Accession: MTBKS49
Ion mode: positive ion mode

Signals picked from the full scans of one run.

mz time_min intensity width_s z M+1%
679.297 6.28 4.9e1 5 - -
677.283 6.28 9.2e1 3 1 47
661.279 6.29 5.2e1 4 - -
161.100 6.31 3.9e1 3 - -
163.113 6.31 3.5e1 3 - -
599.126 6.32 8.3e1 3 - -
179.108 6.32 5.9e1 3 - -
525.201 6.33 9.6e1 3 1 29
177.056 6.33 5.8e1 49 - -
408.993 6.33 4.7e1 5 - -
688.290 6.33 4.6e1 4 - -
631.283 6.34 1.3e2 4 1 39
693.283 6.35 1.7e2 3 1 39
140.950 6.35 7.5e1 6 - -
128.955 6.35 3.6e1 16 - -
735.292 6.38 4.6e1 10 - -
211.170 6.40 8.7e1 3 - -
735.806 6.40 4.1e1 7 2 125
193.161 6.40 3.7e1 5 - -
390.982 6.41 4.1e1 4 - -
423.203 6.41 3.8e1 3 - -
141.986 6.43 3.8e1 7 - -
139.989 6.44 7.5e1 87 - -
154.966 6.44 6.8e1 5 - -
186.980 6.46 8.0e1 13 - -
141.960 6.46 6.5e1 27 - -
750.331 6.46 5.6e1 4 - -
145.956 6.49 1.1e2 273 - -
142.992 6.50 4.4e1 46 - -
100.957 6.50 3.4e1 16 - -
140.954 6.56 1.0e2 149 - -
397.044 6.57 1.1e2 4 - -
114.960 6.58 4.6e1 33 - -
219.176 6.62 5.1e1 4 - -
663.271 6.63 1.2e2 3 1 41
422.177 6.65 5.2e1 4 - -
133.976 6.66 6.3e1 214 - -
119.960 6.66 3.8e1 33 - -
206.068 6.67 1.7e2 4 - -
125.966 6.67 7.3e1 88 - -
142.988 6.67 4.6e1 6 - -
186.974 6.69 9.1e1 5 - -
138.981 6.72 1.4e2 118 - -
177.056 6.75 5.3e1 10 - -
498.263 6.76 5.6e1 4 - -
116.965 6.79 3.6e1 7 - -
140.995 6.81 1.0e2 16 - -
141.959 6.81 6.5e1 18 - -
219.176 6.81 3.9e1 3 - -
182.963 6.81 7.3e1 114 - -
111.522 6.81 3.8e1 7 - -
178.991 6.82 5.5e1 16 - -
633.260 6.84 9.8e1 3 1 35
149.025 6.85 4.5e1 58 - -
209.117 6.85 3.9e1 4 - -
177.055 6.88 5.5e1 17 - -
100.959 6.90 4.7e1 26 - -
130.066 6.91 6.5e1 3 - -
116.959 6.94 3.6e1 4 - -
187.925 6.97 3.4e1 3 - -
186.977 6.98 9.6e1 10 - -
142.992 6.98 4.6e1 15 - -
147.936 7.03 9.9e1 82 - -
178.994 7.03 5.1e1 6 - -
139.989 7.04 8.2e1 168 - -
579.167 7.05 5.7e1 6 - -
156.989 7.05 3.7e1 4 - -
142.993 7.07 4.5e1 9 - -
615.288 7.12 6.8e1 4 - -
178.992 7.13 6.0e1 14 - -
186.977 7.15 8.8e1 9 - -
100.961 7.15 3.7e1 17 - -
600.300 7.16 4.7e1 5 - -
149.932 7.19 6.8e1 5 - -
141.959 7.22 6.0e1 24 - -
177.057 7.22 4.4e1 8 - -
209.118 7.22 5.5e1 4 - -
119.959 7.22 3.9e1 26 - -
135.082 7.22 3.6e1 3 - -
101.966 7.23 6.4e1 4 - -
140.996 7.29 8.8e1 19 - -
114.960 7.29 5.1e1 31 - -
226.180 7.31 5.0e1 4 - -
435.116 7.34 8.4e1 5 - -
437.113 7.34 4.5e1 4 - -
322.992 7.34 8.4e1 5 - -
142.991 7.34 3.9e1 15 - -
147.938 7.39 8.6e1 7 - -
137.966 7.43 7.5e1 149 - -
178.992 7.45 5.5e1 28 - -
177.055 7.46 6.4e1 21 - -
142.992 7.46 4.5e1 7 - -
112.017 7.48 1.2e2 6 - -
661.258 7.49 3.9e1 5 - -
284.962 7.51 5.4e1 6 - -
242.064 7.51 3.8e1 5 - -
128.953 7.52 3.7e1 24 - -
286.960 7.52 5.9e1 4 - -
387.172 7.52 5.8e1 4 - -
325.986 7.52 4.2e1 4 - -
327.981 7.53 4.2e1 4 - -
325.980 7.53 3.6e1 5 - -
140.996 7.54 8.6e1 9 - -
186.980 7.54 7.2e1 5 - -
142.990 7.56 4.4e1 14 - -
846.337 7.59 8.1e1 7 1 75
140.956 7.61 9.6e1 6 - -
227.128 7.62 6.6e1 5 - -
114.960 7.63 4.5e1 6 - -
141.958 7.66 5.7e1 16 - -
100.958 7.69 3.8e1 14 - -
141.984 7.69 3.8e1 5 - -
140.995 7.70 9.4e1 19 - -
125.967 7.74 7.0e1 49 - -
114.958 7.74 4.2e1 8 - -
141.959 7.81 5.3e1 14 - -
100.957 7.83 3.8e1 9 - -
142.991 7.84 4.1e1 11 - -
141.987 7.87 3.7e1 4 - -
100.961 7.89 3.6e1 6 - -
182.964 7.91 5.5e1 13 - -
100.959 7.93 3.5e1 7 - -
177.056 7.94 5.6e1 68 - -
410.988 8.00 5.5e1 6 - -
408.991 8.01 9.1e1 6 - -
523.116 8.02 7.2e1 5 - -
482.221 8.02 4.5e1 5 - -
317.050 8.02 3.9e1 9 - -
521.121 8.05 1.3e2 8 1 29
410.994 8.08 3.5e1 3 - -
113.965 8.09 6.6e1 74 - -
335.063 8.10 3.5e1 3 - -
141.986 8.11 4.0e1 4 - -
149.025 8.12 4.4e1 93 - -
186.979 8.13 7.4e1 9 - -
141.957 8.14 5.1e1 9 - -
141.959 8.15 5.9e1 36 - -
142.992 8.16 4.8e1 5 - -
125.966 8.21 7.3e1 63 - -
100.962 8.21 4.1e1 9 - -
141.983 8.21 3.6e1 5 - -
228.196 8.22 3.5e1 11 - -
142.992 8.26 5.6e1 7 - -
944.360 8.26 3.5e1 7 - -
340.001 8.30 1.0e2 10 - -
181.123 8.30 7.2e1 10 - -
465.679 8.30 4.7e1 8 2 54
114.960 8.30 4.4e1 33 - -
336.024 8.31 1.3e2 10 - -
341.997 8.31 9.0e1 10 - -
256.080 8.31 8.4e1 9 - -
338.020 8.31 7.1e1 4 - -
170.100 8.32 3.9e1 10 - -
158.156 8.32 3.6e1 6 - -
231.036 8.36 4.2e1 9 - -
182.964 8.43 6.8e1 45 - -
111.520 8.43 6.8e1 3 - -
100.959 8.45 4.2e1 16 - -
142.991 8.46 4.7e1 18 - -
186.982 8.48 8.0e1 13 - -
178.992 8.51 5.7e1 74 - -
141.984 8.53 3.8e1 17 - -
243.886 8.53 3.6e1 33 - -
114.959 8.55 3.9e1 26 - -
221.174 8.56 5.7e1 7 - -
236.164 8.58 4.6e1 12 - -
186.977 8.62 7.8e1 7 - -
221.177 8.67 5.6e1 6 - -
135.972 8.67 3.5e1 24 - -
100.956 8.69 3.5e1 11 - -
488.659 8.70 9.8e1 18 1 37
186.981 8.70 7.4e1 12 - -
489.162 8.74 5.7e1 18 2 63
154.970 8.78 5.7e1 7 - -
141.958 8.78 4.8e1 10 - -
133.976 8.79 6.1e1 61 - -
434.151 8.80 4.4e1 6 - -
141.983 8.80 3.6e1 9 - -
142.993 8.81 4.5e1 11 - -
142.989 8.81 3.9e1 6 - -
635.249 8.83 3.6e1 3 - -
635.260 8.86 4.7e1 8 - -
133.932 8.87 4.4e1 38 - -
140.998 8.90 6.0e1 6 - -
114.960 8.91 4.5e1 15 - -
149.024 8.97 9.5e1 20 - -
141.956 8.97 4.5e1 4 - -
177.055 8.98 1.3e2 18 1 14
125.965 8.98 4.9e1 3 - -
140.996 8.99 8.0e1 3 - -
141.984 8.99 3.5e1 10 - -
140.953 9.00 8.6e1 22 - -
182.964 9.00 6.6e1 30 - -
186.980 9.01 7.9e1 12 - -
141.961 9.02 4.7e1 4 - -
140.993 9.05 1.1e2 10 - -
483.175 9.05 4.3e1 8 - -
114.959 9.11 4.1e1 43 - -
186.981 9.12 7.4e1 21 - -
483.169 9.12 4.2e1 13 - -
149.934 9.14 9.1e1 21 - -
186.978 9.16 7.2e1 4 - -
113.965 9.16 5.0e1 100 - -
141.959 9.16 4.1e1 7 - -
187.924 9.16 3.8e1 12 - -
489.667 9.17 3.5e1 5 - -
100.963 9.19 4.2e1 8 - -
158.962 9.23 5.4e1 8 - -
635.259 9.23 3.5e1 5 - -
149.933 9.26 9.1e1 125 - -
142.989 9.29 4.0e1 7 - -
243.884 9.30 4.7e1 28 - -
140.996 9.34 9.5e1 9 - -
140.953 9.34 8.4e1 41 - -
635.255 9.34 3.8e1 9 - -
177.055 9.35 6.4e1 15 1 17
141.958 9.35 4.7e1 9 - -
186.978 9.39 8.0e1 21 - -
125.966 9.39 6.7e1 71 - -
140.991 9.40 9.6e1 9 - -
158.964 9.45 5.5e1 41 - -
243.884 9.45 5.1e1 12 - -
497.653 9.47 4.2e1 20 - -
142.992 9.49 4.8e1 29 - -
139.989 9.51 7.4e1 66 - -
133.933 9.51 3.5e1 27 - -
317.289 9.52 4.8e1 9 - -
141.959 9.52 4.7e1 9 - -
497.660 9.52 4.5e1 5 2 64
100.959 9.53 4.3e1 19 - -
928.349 9.55 3.8e1 6 - -
472.674 9.55 3.6e1 21 - -
465.174 9.56 5.6e1 6 2 47
133.978 9.56 4.5e1 4 - -
186.983 9.58 6.1e1 12 - -
141.957 9.58 4.2e1 9 - -
140.994 9.61 9.6e1 16 - -
177.057 9.63 5.5e1 11 - -
182.963 9.66 6.6e1 34 - -
100.960 9.66 3.8e1 6 - -
142.987 9.68 5.3e1 6 - -
622.279 9.69 1.7e2 28 - -
480.661 9.69 6.5e1 22 - -
243.882 9.69 4.9e1 8 - -
178.990 9.69 4.0e1 6 - -
153.128 9.70 3.5e1 18 - -
154.968 9.70 5.7e1 41 - -
209.189 9.71 1.4e2 26 - -
100.012 9.71 1.4e2 534 - -
928.362 9.71 7.2e1 10 - -
245.879 9.71 3.5e1 7 - -
464.673 9.73 1.2e2 28 2 63
623.283 9.73 7.4e1 19 - -
481.167 9.74 3.7e1 21 - -
186.983 9.75 7.3e1 7 - -
307.082 9.75 3.7e1 15 - -
100.953 9.76 3.8e1 10 - -
186.000 9.78 3.5e1 4 - -
137.966 9.79 5.9e1 78 - -
101.508 9.80 1.0e2 469 - -
313.275 9.84 3.9e1 3 - -
182.964 9.85 6.7e1 10 - -
125.964 9.86 4.4e1 5 - -
186.001 9.86 3.9e1 8 - -
243.883 9.87 5.9e1 13 - -
149.025 9.88 5.4e1 38 - -
415.214 9.88 4.9e1 5 - -
313.269 9.88 3.4e1 6 - -
928.368 9.92 6.3e1 15 - -
100.956 9.93 3.7e1 4 - -
142.987 9.94 4.5e1 6 - -
133.932 9.95 3.5e1 42 - -
186.979 9.99 7.8e1 15 - -
100.961 9.99 4.5e1 9 - -
111.119 10.00 7.5e1 10 - -
191.180 10.01 8.9e1 28 1 15
243.886 10.01 5.7e1 3 - -
149.024 10.01 4.9e1 25 - -
114.958 10.01 4.2e1 27 - -
353.211 10.02 8.1e1 13 - -
177.055 10.02 6.6e1 62 - -
346.295 10.02 5.7e1 21 1 28
337.235 10.03 1.5e2 26 1 29
135.118 10.04 6.4e1 26 - -
158.966 10.04 4.5e1 7 - -
253.217 10.05 1.2e2 22 1 27
199.171 10.05 3.9e1 22 - -
313.272 10.05 3.6e1 18 - -
186.982 10.06 6.7e1 11 - -
142.991 10.06 4.0e1 9 - -
415.208 10.07 4.1e1 10 - -
376.302 10.11 4.6e1 5 - -
621.274 10.11 1.5e2 36 - -
929.367 10.11 3.5e1 8 - -
623.275 10.12 5.4e1 8 1 32
381.261 10.14 1.0e2 18 1 29
140.955 10.15 6.9e1 6 - -
243.883 10.15 5.7e1 7 - -
112.516 10.15 3.8e1 6 - -
390.318 10.15 3.5e1 6 - -
376.309 10.17 4.1e1 3 - -
149.026 10.17 3.9e1 4 - -
319.307 10.17 4.6e1 4 - -
111.118 10.19 4.2e1 13 - -
928.377 10.19 3.6e1 5 - -
316.323 10.20 6.7e1 6 - -
518.323 10.21 1.7e2 6 1 36
140.993 10.21 1.1e2 28 - -
397.237 10.21 3.8e1 11 - -
135.972 10.21 3.6e1 24 - -
142.991 10.23 4.6e1 16 - -
141.984 10.23 4.3e1 7 - -
100.960 10.23 3.9e1 19 - -
928.365 10.25 4.6e1 12 1 66
182.962 10.26 6.7e1 38 - -
390.322 10.27 3.7e1 4 - -
181.122 10.28 5.8e1 12 - -
158.961 10.28 3.6e1 4 - -
928.353 10.29 4.6e1 9 1 67
186.979 10.29 6.5e1 12 - -
353.212 10.29 5.0e1 6 - -
623.285 10.29 4.9e1 26 - -
304.270 10.29 3.6e1 6 - -
154.967 10.31 5.8e1 33 - -
319.302 10.32 4.0e1 9 - -
213.148 10.33 6.6e1 12 - -
158.965 10.33 4.2e1 7 - -
145.956 10.35 9.9e1 196 - -
293.211 10.35 3.9e1 10 - -
477.285 10.35 5.2e1 13 - -
140.952 10.36 6.1e1 27 - -
381.261 10.37 8.5e1 8 - -
316.323 10.37 6.1e1 4 - -
125.964 10.37 4.5e1 5 - -
178.991 10.39 3.8e1 44 - -
316.318 10.40 6.5e1 12 - -
191.180 10.40 4.3e1 4 - -
149.025 10.46 4.5e1 10 - -
519.329 10.46 1.2e2 23 1 34
407.257 10.46 3.5e1 6 - -
140.952 10.47 5.2e1 20 - -
125.967 10.47 5.1e1 7 - -
158.963 10.48 3.6e1 6 - -
293.214 10.50 3.6e1 4 - -
186.981 10.52 6.6e1 8 - -
213.148 10.52 5.6e1 12 - -
141.984 10.52 4.3e1 17 - -
100.961 10.53 4.4e1 6 - -
100.958 10.56 3.6e1 12 - -
139.989 10.57 7.4e1 46 - -
181.122 10.59 5.4e1 13 - -
316.318 10.59 5.0e1 7 - -
186.984 10.60 5.9e1 10 - -
316.323 10.62 5.5e1 4 - -
313.272 10.63 3.8e1 15 - -
147.935 10.64 1.0e2 291 - -
142.991 10.64 4.7e1 16 - -
177.053 10.64 5.6e1 7 - -
158.963 10.64 3.8e1 5 - -
140.996 10.65 9.9e1 9 - -
407.258 10.65 6.0e1 9 - -
313.276 10.66 3.4e1 5 - -
622.275 10.68 6.3e1 9 - -
245.880 10.68 3.7e1 26 - -
621.274 10.69 5.0e1 6 - -
141.983 10.71 4.1e1 7 - -
140.953 10.72 5.2e1 3 - -
142.992 10.72 4.9e1 11 - -
133.977 10.75 5.2e1 20 - -
140.996 10.76 8.7e1 9 - -
125.967 10.76 4.1e1 28 - -
154.969 10.77 5.1e1 17 - -
182.963 10.80 6.9e1 32 - -
672.275 10.80 4.6e1 6 - -
100.959 10.82 4.4e1 9 - -
397.384 10.82 4.2e1 8 - -
407.256 10.84 8.3e1 37 - -
177.056 10.89 7.3e1 16 - -
113.964 10.89 4.4e1 12 - -
672.272 10.91 3.7e1 3 - -
407.260 10.92 8.2e1 8 - -
142.989 10.92 4.3e1 11 - -
478.294 10.93 1.5e2 14 - -
521.342 10.97 7.0e1 6 - -
140.993 10.99 1.0e2 13 - -
479.297 10.99 4.1e1 9 - -
100.960 10.99 4.0e1 14 - -
507.204 10.99 3.6e1 7 - -
140.953 11.03 6.0e1 32 - -
114.958 11.04 4.2e1 55 - -
125.967 11.04 3.5e1 10 - -
177.055 11.05 5.9e1 17 1 17
457.675 11.07 5.8e1 14 - -
705.303 11.07 5.0e1 17 - -
101.072 11.09 6.8e1 70 - -
672.311 11.10 1.1e2 25 - -
673.298 11.10 9.4e1 18 - -
141.985 11.10 4.0e1 10 - -
133.976 11.11 6.5e1 26 - -
243.884 11.13 9.2e1 41 - -
